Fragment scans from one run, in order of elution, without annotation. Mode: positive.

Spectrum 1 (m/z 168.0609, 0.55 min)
m/e, abundance
81.0698, 58
84.9587, 239
89.0579, 358
94.0662, 70
103.9546, 70
132.9912, 52
133.8201, 49
144.9552, 73
150.0599, 135
151.0949, 1000
166.0410, 116

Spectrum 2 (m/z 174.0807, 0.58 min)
m/e, abundance
87.0418, 62
95.0520, 59
132.1299, 81
143.0789, 65
154.9619, 84
169.0521, 84
174.0790, 1000

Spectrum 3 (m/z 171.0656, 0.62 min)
m/e, abundance
125.9865, 1000
130.9406, 933
147.9904, 1000
149.9632, 867
154.0850, 833
154.9388, 933
162.0117, 700

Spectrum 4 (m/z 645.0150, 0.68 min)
m/e, abundance
306.9724, 928
407.2483, 893
427.1006, 607
463.9016, 1000
469.9163, 928
504.8289, 928
511.1985, 1000
516.8932, 964
538.2532, 571
539.4370, 893
544.9957, 643
592.9819, 607
601.9999, 786
623.8455, 643
643.2549, 679

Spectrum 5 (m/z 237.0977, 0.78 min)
m/e, abundance
90.9751, 61
120.0484, 117
126.0905, 195
127.0986, 61
149.0259, 152
150.0341, 109
163.9364, 45
166.0537, 347
169.9861, 56
172.0674, 59
172.0980, 1000
173.0782, 53
173.0978, 104
175.1061, 101
213.9154, 133
216.0232, 59
218.0848, 91

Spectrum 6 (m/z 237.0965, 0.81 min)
m/e, abundance
102.0480, 35
117.0711, 50
126.0928, 216
131.0136, 39
131.9731, 30
144.9609, 35
147.0656, 55
149.0271, 93
166.0275, 57
166.0499, 93
172.0952, 1000
173.1028, 106
201.9256, 41
213.9233, 36
218.0474, 50
218.1955, 33

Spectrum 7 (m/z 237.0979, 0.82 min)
m/e, abundance
89.0429, 32
90.9771, 21
95.0857, 39
114.0252, 35
126.0922, 253
135.1136, 47
147.0972, 32
148.0443, 51
149.0285, 32
163.0378, 25
166.0518, 350
167.0594, 48
172.0948, 1000
173.1013, 65
173.9973, 23
203.9364, 27
213.8878, 29
215.0709, 25
216.8713, 37
218.0859, 60
219.8795, 23

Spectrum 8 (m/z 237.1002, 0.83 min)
m/e, abundance
75.0263, 28
102.0545, 30
126.0899, 173
132.0410, 38
133.0444, 26
134.0608, 29
139.9613, 25
148.0342, 77
148.0505, 53
149.0252, 40
154.9401, 41
166.0544, 368
172.0962, 1000
173.1006, 121
196.9186, 24
212.9422, 30
213.9274, 29
216.9138, 28
218.0833, 99
220.0816, 32
231.9323, 36

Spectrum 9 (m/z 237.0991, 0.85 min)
m/e, abundance
75.0258, 67
97.0297, 32
102.0580, 31
120.0474, 42
126.0907, 80
127.0901, 20
131.0179, 24
133.0862, 38
149.0274, 46
150.0358, 47
166.0533, 220
167.0529, 54
168.0407, 30
172.0974, 1000
173.0976, 55
174.1141, 27
183.0994, 27
185.0367, 30
194.0808, 25
207.0335, 30
218.0833, 123
237.1028, 68

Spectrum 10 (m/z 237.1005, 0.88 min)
m/e, abundance
120.0487, 40
120.9031, 38
126.0952, 174
126.9697, 44
131.0106, 44
144.0654, 32
149.0259, 46
158.0586, 54
166.0534, 495
168.0976, 35
168.9785, 66
169.9401, 40
172.0983, 1000
173.1025, 80
176.9349, 41
181.0270, 57
192.1007, 37
193.0715, 57
215.8969, 35
218.0861, 112
219.0884, 35
219.8611, 52

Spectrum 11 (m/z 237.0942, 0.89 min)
m/e, abundance
75.0266, 21
102.0531, 32
119.0896, 30
126.0888, 116
138.0672, 34
148.0388, 22
150.0285, 20
153.9852, 36
166.0537, 355
167.0506, 50
172.0968, 1000
173.0997, 112
175.0961, 35
177.9779, 27
192.0946, 19
201.9275, 17
203.9182, 18
205.7627, 28
205.9981, 32
217.9446, 37
218.0843, 140
226.9648, 55

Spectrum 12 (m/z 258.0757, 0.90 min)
m/e, abundance
120.9402, 81
132.0773, 64
157.0486, 95
167.0618, 57
194.0792, 490
195.0873, 101
201.9150, 54
211.0270, 152
223.0582, 95
226.9432, 78
240.9117, 135
258.0753, 1000

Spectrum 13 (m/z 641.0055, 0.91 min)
m/e, abundance
161.0787, 575
184.0396, 600
206.9308, 625
212.9074, 625
241.0086, 500
275.1149, 500
286.8551, 800
354.1300, 625
365.9788, 600
373.2231, 525
373.9622, 425
484.8348, 425
494.9479, 575
504.7291, 575
536.5947, 575
556.7697, 625
563.6439, 575
563.9504, 450
586.0339, 625
602.0106, 1000
622.0391, 575
641.0050, 875

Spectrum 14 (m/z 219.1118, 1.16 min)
m/e, abundance
100.0389, 159
115.0079, 108
130.9541, 148
184.1020, 193
194.9404, 114
202.1086, 301
209.0743, 119
217.1042, 841
219.1082, 1000

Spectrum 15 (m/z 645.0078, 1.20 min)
m/e, abundance
196.0957, 510
321.9920, 551
322.8563, 694
331.2146, 530
340.8351, 408
361.1853, 388
405.1402, 490
437.9310, 327
447.3206, 408
460.0831, 428
499.0843, 572
508.5438, 490
531.9510, 367
537.9617, 428
546.8745, 408
557.5601, 408
572.7565, 428
582.7363, 408
602.0148, 1000
602.5394, 816
604.0240, 347
635.3716, 572

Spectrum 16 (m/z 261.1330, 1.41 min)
m/e, abundance
166.9753, 69
173.0826, 55
183.9078, 113
216.1194, 44
246.9384, 55
257.8795, 80
261.1296, 1000

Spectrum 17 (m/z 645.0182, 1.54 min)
m/e, abundance
433.1845, 165
485.3287, 173
493.7945, 150
532.4296, 196
566.1392, 143
576.1909, 316
597.9745, 218
645.0198, 1000

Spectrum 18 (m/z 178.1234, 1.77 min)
m/e, abundance
81.0452, 153
119.0535, 100
131.0047, 122
149.0076, 143
150.0137, 53
178.1240, 1000

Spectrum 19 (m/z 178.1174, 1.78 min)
m/e, abundance
91.0549, 1000
100.9546, 190
116.0663, 202
119.0560, 298
132.9610, 369
150.0098, 488
154.9952, 286
158.9606, 274
159.0726, 286

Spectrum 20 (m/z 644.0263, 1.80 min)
m/e, abundance
272.9363, 292
318.0050, 369
323.9282, 338
333.0242, 369
413.0878, 277
469.1013, 446
470.4929, 615
509.8938, 461
528.5374, 461
535.9728, 292
538.9109, 292
540.0008, 369
560.4026, 323
570.1320, 354
594.8710, 308
594.9277, 538
595.0594, 384
602.0156, 354
606.8333, 323
640.9980, 1000
641.0382, 569
641.9928, 400

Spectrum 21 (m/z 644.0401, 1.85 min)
m/e, abundance
297.1718, 674
352.3616, 565
357.8245, 435
438.9729, 587
454.9050, 869
456.0385, 370
497.9789, 608
507.3551, 413
526.9496, 348
603.0359, 826
605.9152, 370
622.3494, 739
641.0138, 1000
641.4906, 522

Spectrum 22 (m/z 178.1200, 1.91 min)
m/e, abundance
91.0546, 48
93.9995, 68
119.0489, 232
142.0196, 57
142.9829, 70
146.0384, 105
149.0605, 44
150.0018, 50
160.0291, 44
178.1230, 1000

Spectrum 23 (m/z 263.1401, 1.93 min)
m/e, abundance
121.0562, 67
147.1168, 67
225.8899, 57
229.8699, 116
236.0259, 70
261.1339, 1000
263.1381, 78

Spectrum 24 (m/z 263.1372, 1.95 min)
m/e, abundance
86.0957, 26
87.0998, 34
133.1031, 30
152.9516, 26
184.0135, 30
198.0768, 25
199.0879, 31
206.9283, 21
216.0804, 29
227.1213, 27
231.0222, 33
261.0955, 48
261.1302, 1000
263.1339, 330

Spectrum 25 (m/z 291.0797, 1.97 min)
m/e, abundance
133.0159, 94
134.0155, 97
146.9709, 104
170.1165, 100
195.0556, 113
205.0664, 117
207.0529, 91
209.9555, 52
219.0574, 100
222.0185, 71
228.0452, 91
231.0873, 188
232.0854, 97
233.0113, 68
247.7386, 71
250.0257, 58
251.0833, 81
274.1043, 65
289.0881, 1000
291.0793, 524

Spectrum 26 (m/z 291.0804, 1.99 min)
m/e, abundance
118.9206, 64
151.0328, 93
173.0712, 61
179.0028, 109
196.0544, 99
200.0751, 64
202.8721, 48
223.1186, 77
231.0884, 123
232.0762, 80
232.1709, 88
247.1016, 67
249.0161, 59
256.9310, 80
260.1884, 75
289.0894, 1000
291.0840, 686

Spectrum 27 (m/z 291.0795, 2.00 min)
m/e, abundance
86.0577, 45
114.9251, 38
133.0157, 61
164.1169, 42
188.0146, 54
195.0501, 80
204.0097, 50
210.8989, 45
211.0667, 40
219.0377, 71
231.0838, 186
265.1037, 50
289.0893, 1000
289.1781, 45
291.0807, 710

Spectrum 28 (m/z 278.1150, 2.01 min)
m/e, abundance
164.9699, 73
166.9745, 93
177.0941, 93
205.8901, 130
219.1147, 134
235.0243, 138
236.9322, 73
254.0138, 118
276.1159, 1000
278.1134, 244

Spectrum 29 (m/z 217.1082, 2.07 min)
m/e, abundance
103.0544, 631
109.0953, 400
111.0440, 446
133.9304, 431
154.1270, 462
172.1324, 1000
176.9282, 292
198.1900, 508

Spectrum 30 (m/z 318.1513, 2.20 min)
m/e, abundance
87.0446, 371
144.0613, 548
148.0899, 290
169.1187, 500
174.1134, 500
175.1098, 355
201.0772, 290
221.0448, 371
235.1101, 339
261.1334, 387
263.0339, 339
263.0999, 290
267.1161, 403
267.8908, 339
275.1118, 823
276.2093, 339
291.0833, 339
295.9068, 581
316.1461, 548
316.1984, 1000

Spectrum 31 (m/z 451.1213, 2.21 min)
m/e, abundance
94.0727, 56
130.0637, 58
166.0870, 70
166.9689, 73
182.0725, 53
195.0766, 65
219.9746, 77
309.1321, 68
309.9528, 109
310.0224, 70
312.9305, 48
323.1228, 63
331.2228, 68
357.2318, 56
361.1465, 73
372.1745, 58
403.0855, 63
405.1493, 68
408.0991, 82
425.0005, 61
445.8644, 58
451.1227, 1000

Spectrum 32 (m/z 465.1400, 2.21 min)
m/e, abundance
83.0830, 63
139.9910, 66
147.9810, 87
163.1086, 58
167.0222, 61
182.0432, 58
198.0728, 82
201.0786, 93
216.9520, 66
228.9191, 79
231.0974, 61
240.9612, 71
279.0615, 69
283.1322, 93
285.1420, 79
331.1674, 69
386.1668, 111
396.0205, 61
401.1634, 82
418.7618, 69
426.9464, 74
465.1388, 1000

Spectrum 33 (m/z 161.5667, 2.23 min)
m/e, abundance
91.0245, 333
108.0513, 252
113.0347, 1000
115.0540, 182
126.0435, 475
134.9762, 263
135.0517, 242
137.0138, 808
139.0546, 818
145.0186, 364
151.0120, 333

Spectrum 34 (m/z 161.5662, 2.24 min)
m/e, abundance
83.0516, 93
84.9601, 97
100.9914, 224
105.0690, 108
106.9917, 116
122.0408, 172
126.0167, 179
126.0441, 615
132.9768, 63
137.0059, 127
138.1037, 97
139.0522, 959
145.0188, 313
148.0561, 1000
156.9807, 123

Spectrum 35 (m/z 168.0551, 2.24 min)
m/e, abundance
84.9572, 91
113.0357, 102
114.0225, 54
126.0432, 99
134.0297, 94
134.9738, 45
135.0180, 94
139.0517, 57
143.9959, 71
148.0644, 91
152.9855, 99
168.0549, 1000

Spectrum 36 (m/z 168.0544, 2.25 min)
m/e, abundance
84.9595, 110
100.9886, 38
113.0308, 50
115.0704, 53
117.0417, 48
125.9814, 24
126.0457, 26
133.0261, 77
135.0488, 44
139.0494, 312
144.9598, 74
145.0000, 24
146.0226, 71
146.0381, 57
147.0401, 91
148.0600, 36
148.9351, 36
149.0581, 42
151.0964, 42
155.0496, 95
158.9938, 24
168.0538, 1000

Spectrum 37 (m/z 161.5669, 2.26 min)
m/e, abundance
91.0213, 169
100.9870, 164
113.0363, 159
117.9644, 109
122.0445, 134
126.0433, 348
135.0488, 284
139.0537, 1000
143.0046, 164
145.0230, 114
148.0564, 518
151.0333, 95

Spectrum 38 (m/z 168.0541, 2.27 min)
m/e, abundance
84.9618, 94
91.0220, 28
108.9591, 25
119.0016, 26
126.0433, 148
139.0512, 186
146.0166, 38
146.0410, 36
148.0567, 116
150.0952, 24
151.0259, 26
155.0487, 22
161.0134, 24
168.0553, 1000

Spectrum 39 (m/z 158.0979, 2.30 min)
m/e, abundance
74.9383, 55
85.0623, 68
106.9672, 75
106.9931, 75
109.0029, 137
115.0506, 85
125.0025, 91
130.0062, 62
141.0742, 52
142.0680, 78
143.0750, 91
158.0964, 1000

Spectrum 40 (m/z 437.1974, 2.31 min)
m/e, abundance
83.0609, 71
109.0046, 86
123.0441, 96
141.0669, 80
156.1028, 80
164.0497, 80
187.0008, 80
197.0918, 74
209.1007, 99
230.0422, 68
236.9350, 83
240.8780, 86
266.0500, 65
270.8655, 65
277.0735, 62
286.9357, 93
348.9760, 68
363.0472, 71
397.1703, 86
407.0262, 93
435.1717, 170
437.2003, 1000

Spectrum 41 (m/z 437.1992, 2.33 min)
m/e, abundance
83.0501, 78
109.0070, 75
136.0195, 49
153.0292, 64
160.0573, 52
162.9501, 66
178.1177, 89
187.0283, 52
190.0083, 59
215.9948, 52
223.0729, 56
257.9952, 78
302.0357, 45
329.1410, 54
349.1810, 94
350.1808, 52
360.9846, 52
371.0734, 71
385.8141, 61
420.8602, 64
435.1833, 85
437.2023, 1000

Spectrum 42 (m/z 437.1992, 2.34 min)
m/e, abundance
93.0678, 79
191.0007, 55
207.9703, 58
209.0343, 55
246.1312, 76
277.1085, 79
305.1533, 96
307.1328, 55
320.0989, 82
332.1642, 70
349.1907, 134
363.0692, 82
379.1982, 58
379.2408, 64
384.1189, 82
388.0316, 52
391.1322, 61
412.8256, 58
415.9870, 67
434.2070, 76
435.2023, 120
437.1976, 1000

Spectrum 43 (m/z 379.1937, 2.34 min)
m/e, abundance
83.0498, 75
86.0882, 105
89.0600, 59
133.9674, 78
143.0798, 72
143.9715, 80
160.0054, 64
207.0409, 62
215.1355, 67
221.0055, 72
223.1284, 64
227.2100, 107
252.0460, 56
263.0890, 67
280.1619, 51
303.0745, 80
313.9490, 51
361.1310, 78
363.0422, 59
371.7320, 75
377.2298, 118
379.1901, 1000

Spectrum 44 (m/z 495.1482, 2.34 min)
m/e, abundance
153.0292, 39
161.0244, 48
171.1086, 88
181.0866, 48
189.1233, 72
237.0667, 42
238.1346, 44
244.1469, 66
327.0375, 52
331.8442, 59
339.0329, 42
343.1345, 48
345.9979, 46
375.1992, 177
377.2193, 61
393.9897, 50
432.0618, 46
457.0347, 64
474.0444, 41
492.2393, 50
493.1537, 50
495.1487, 1000

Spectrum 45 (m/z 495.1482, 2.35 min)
m/e, abundance
84.0852, 25
140.0686, 36
142.9390, 29
156.0795, 34
195.0569, 37
223.0064, 39
232.9812, 29
241.1395, 25
247.7266, 32
283.1339, 29
285.0314, 35
327.0888, 30
375.1979, 171
376.2000, 40
403.0540, 27
403.9203, 31
414.1510, 27
416.2391, 32
420.7802, 44
443.2154, 32
493.1395, 25
495.1487, 1000

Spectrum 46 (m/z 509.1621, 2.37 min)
m/e, abundance
95.0824, 76
161.1052, 47
237.0733, 51
241.0250, 67
252.0779, 45
268.9415, 47
275.8754, 58
281.0930, 67
313.8350, 53
316.0121, 47
328.1436, 47
373.1434, 51
393.1948, 51
405.4474, 69
409.1329, 58
430.2391, 51
451.0680, 45
451.7861, 49
476.6982, 51
481.7828, 65
489.2525, 62
509.1659, 1000

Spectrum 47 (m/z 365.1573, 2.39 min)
m/e, abundance
129.8702, 21
161.1043, 12
163.0239, 11
182.0829, 23
183.0717, 11
189.0215, 15
224.1555, 11
225.0503, 10
231.0286, 20
239.0646, 11
274.9847, 20
277.0944, 23
288.1059, 16
288.9256, 13
305.1523, 11
323.0326, 11
334.1697, 11
347.9194, 17
358.2609, 14
363.0931, 13
363.1635, 169
365.1563, 1000

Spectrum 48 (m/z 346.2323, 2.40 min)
m/e, abundance
87.0429, 15
89.0593, 536
90.0621, 31
133.0858, 420
134.0889, 56
177.1122, 181
178.1146, 23
183.0777, 12
221.1375, 50
222.1431, 17
239.1484, 47
283.1716, 31
284.1770, 10
327.2009, 1000
328.2045, 256
329.2048, 55
344.2274, 63

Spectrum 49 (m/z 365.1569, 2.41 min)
m/e, abundance
305.1577, 124
306.1625, 15
363.1626, 1000
365.1567, 496

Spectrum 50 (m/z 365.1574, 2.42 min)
m/e, abundance
305.1578, 95
306.1584, 13
363.1620, 1000
365.1588, 185

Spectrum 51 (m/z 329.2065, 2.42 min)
m/e, abundance
87.0437, 22
89.0598, 926
90.0621, 74
107.0703, 28
133.0857, 1000
134.0887, 105
135.0945, 10
151.0969, 18
177.1123, 386
178.1169, 34
195.1189, 20
221.1363, 70
222.1418, 14
239.1492, 67
240.1527, 10
283.1753, 73
284.1771, 18
327.2012, 866
329.2098, 29

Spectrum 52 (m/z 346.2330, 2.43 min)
m/e, abundance
87.0441, 12
89.0596, 492
90.0635, 22
133.0858, 467
134.0883, 31
177.1123, 194
178.1146, 27
183.0775, 16
221.1391, 53
239.1498, 38
283.1751, 31
327.2013, 1000
328.2044, 306
329.2077, 50
344.2267, 77
346.2347, 11

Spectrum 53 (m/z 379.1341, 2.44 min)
m/e, abundance
115.0106, 34
145.0168, 46
195.0608, 28
203.1076, 28
207.0602, 28
219.0348, 34
223.0628, 30
225.0641, 28
250.0492, 34
251.0784, 58
261.1314, 62
277.0971, 56
278.1369, 28
295.1071, 31
302.0661, 34
319.0612, 34
319.1357, 196
321.1213, 58
322.1378, 36
355.1280, 36
377.1418, 1000
379.1335, 966

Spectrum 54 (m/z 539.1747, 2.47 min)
m/e, abundance
90.0553, 45
129.1013, 45
131.0668, 47
180.9540, 49
213.1276, 73
217.0885, 43
292.1543, 54
308.1377, 57
331.1845, 59
371.1042, 47
419.2296, 297
419.7576, 57
420.2433, 82
440.2345, 45
448.9437, 71
471.0107, 73
477.0081, 54
480.2888, 43
508.8777, 43
526.2439, 52
537.1681, 61
539.1775, 1000

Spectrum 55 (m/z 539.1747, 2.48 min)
m/e, abundance
115.9658, 35
147.0036, 27
169.9643, 23
188.0538, 35
212.9958, 26
226.2081, 24
239.0789, 28
259.0950, 24
301.0647, 29
309.1100, 23
310.1320, 23
331.1723, 24
332.1626, 25
343.1406, 23
382.8514, 23
419.2267, 151
437.2346, 51
439.2305, 39
455.2159, 23
523.2659, 23
537.1857, 34
539.1722, 1000

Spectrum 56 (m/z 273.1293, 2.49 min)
m/e, abundance
156.0790, 65
163.0602, 116
184.9709, 82
192.9252, 85
198.1124, 82
200.1430, 68
205.0824, 113
213.9415, 75
229.0757, 89
232.9255, 65
238.0969, 58
247.0730, 55
273.1312, 1000

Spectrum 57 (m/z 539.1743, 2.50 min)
m/e, abundance
131.0639, 24
133.0835, 24
136.0765, 26
179.0735, 21
207.9854, 27
239.0841, 26
279.0701, 24
281.1049, 26
343.1421, 26
395.1921, 24
415.1851, 32
419.2207, 155
420.2195, 48
429.9875, 29
437.2468, 31
438.2390, 39
439.2436, 49
487.7181, 32
505.7470, 108
507.0773, 21
521.2281, 45
539.1743, 1000

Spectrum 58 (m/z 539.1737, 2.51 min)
m/e, abundance
107.9662, 40
165.1157, 90
181.1056, 44
193.0658, 59
204.0686, 44
243.1068, 48
260.0903, 42
294.0464, 49
326.1766, 51
335.0257, 66
343.1358, 55
376.1158, 49
377.1337, 44
419.2355, 108
421.2292, 48
438.2225, 66
441.1769, 57
484.0747, 42
487.3121, 79
501.2117, 48
518.2025, 60
539.1776, 1000

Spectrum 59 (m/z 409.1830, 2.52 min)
m/e, abundance
123.1151, 9
138.0894, 11
139.0934, 12
145.0171, 16
174.1474, 14
181.0567, 10
222.0192, 10
225.0680, 9
239.1214, 11
271.8089, 11
290.9212, 9
307.1216, 13
331.1824, 13
338.0060, 12
343.1497, 22
361.1522, 18
368.0428, 9
407.1448, 9
407.1829, 120
407.2741, 10
407.3223, 10
409.1833, 1000

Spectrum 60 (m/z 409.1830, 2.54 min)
m/e, abundance
85.9708, 13
129.0489, 7
140.0734, 8
163.0243, 6
186.0547, 7
215.0704, 9
250.9893, 9
271.0446, 6
275.0637, 8
277.0988, 8
324.2217, 10
343.0782, 8
349.0725, 7
349.1827, 60
350.1932, 8
351.9431, 7
372.0880, 10
386.1501, 7
406.9324, 7
407.1011, 11
407.1904, 482
409.1834, 1000

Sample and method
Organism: Homo sapiens
Mass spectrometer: maXis impact HD
This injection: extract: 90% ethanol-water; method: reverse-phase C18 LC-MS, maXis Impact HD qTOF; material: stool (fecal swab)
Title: American Gut Phase 1 - Metabolomics
Repository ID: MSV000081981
